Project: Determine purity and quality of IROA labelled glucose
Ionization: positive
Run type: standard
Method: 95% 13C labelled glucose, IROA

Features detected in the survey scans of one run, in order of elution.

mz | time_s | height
328.915 | 1 | 2.5e6
176.985 | 1 | 2.4e6
117.960 | 1 | 2.4e6
264.873 | 1 | 2.4e6
259.894 | 1 | 2.3e6
142.991 | 1 | 2.0e6
138.995 | 1 | 2.0e6
285.893 | 1 | 1.9e6
77.999 | 1 | 1.8e6
246.862 | 1 | 1.5e6
96.961 | 1 | 1.5e6
118.968 | 1 | 1.4e6
116.952 | 1 | 1.2e6
117.980 | 1 | 1.1e6
249.939 | 1 | 1.1e6
112.956 | 1 | 1.0e6
173.985 | 1 | 9.0e5
108.518 | 1 | 9.0e5
98.962 | 1 | 8.7e5
147.952 | 1 | 7.7e5
160.964 | 1 | 7.3e5
289.889 | 1 | 6.9e5
90.009 | 1 | 6.5e5
107.951 | 1 | 6.5e5
165.963 | 1 | 6.4e5
110.522 | 1 | 6.2e5
99.011 | 1 | 5.9e5
197.001 | 1 | 4.9e5
119.975 | 1 | 4.8e5
248.901 | 1 | 4.7e5
88.933 | 1 | 4.6e5
305.899 | 2 | 2.3e6
165.983 | 2 | 2.2e6
183.986 | 2 | 2.1e6
111.021 | 2 | 2.0e6
121.966 | 2 | 1.5e6
90.948 | 2 | 1.3e6
129.959 | 2 | 1.3e6
219.031 | 2 | 1.1e6
115.980 | 2 | 9.6e5
129.979 | 2 | 9.1e5
267.902 | 2 | 8.4e5
187.964 | 2 | 8.2e5
286.892 | 2 | 8.0e5
136.953 | 2 | 7.8e5
183.982 | 2 | 6.8e5
86.506 | 2 | 6.8e5
271.917 | 2 | 5.8e5
155.967 | 2 | 5.5e5
101.509 | 2 | 5.4e5
230.890 | 2 | 5.1e5
247.943 | 2 | 5.1e5
177.980 | 2 | 5.1e5
89.940 | 2 | 4.1e5
295.897 | 2 | 3.6e5
224.012 | 2 | 3.3e5
232.944 | 2 | 2.3e5
166.983 | 2 | 2.6e5
171.099 | 2 | 5.1e5
122.058 | 2 | 4.1e5
239.162 | 3 | 8.5e5
223.094 | 3 | 4.9e5
108.081 | 3 | 1.8e5
136.073 | 4 | 4.6e5
209.078 | 4 | 4.3e5
185.115 | 4 | 4.1e5
153.002 | 4 | 2.2e5
164.986 | 4 | 1.7e5
157.084 | 4 | 1.9e6
100.014 | 4 | 2.5e5
198.978 | 4 | 1.9e5
139.035 | 4 | 1.8e5
185.154 | 4 | 1.5e5
176.013 | 5 | 1.9e5
102.055 | 5 | 1.7e5
141.969 | 5 | 2.8e5
138.136 | 5 | 1.7e5
193.131 | 5 | 1.5e5
169.047 | 5 | 2.5e5
167.029 | 5 | 1.8e5
151.018 | 5 | 1.6e5
162.973 | 5 | 1.5e5
209.154 | 6 | 1.6e5
148.035 | 6 | 1.5e5
179.991 | 6 | 2.4e5
141.072 | 6 | 1.5e5
141.915 | 6 | 2.7e5
141.953 | 7 | 4.4e5
182.978 | 7 | 2.3e5
108.039 | 7 | 1.8e5
180.014 | 7 | 1.8e5
140.986 | 7 | 1.5e5
115.964 | 7 | 2.2e6
90.092 | 7 | 1.7e5
99.034 | 8 | 1.5e5
207.985 | 9 | 2.2e5
100.014 | 9 | 2.0e5
115.964 | 9 | 2.1e6
141.954 | 10 | 4.2e5
165.998 | 10 | 1.8e5
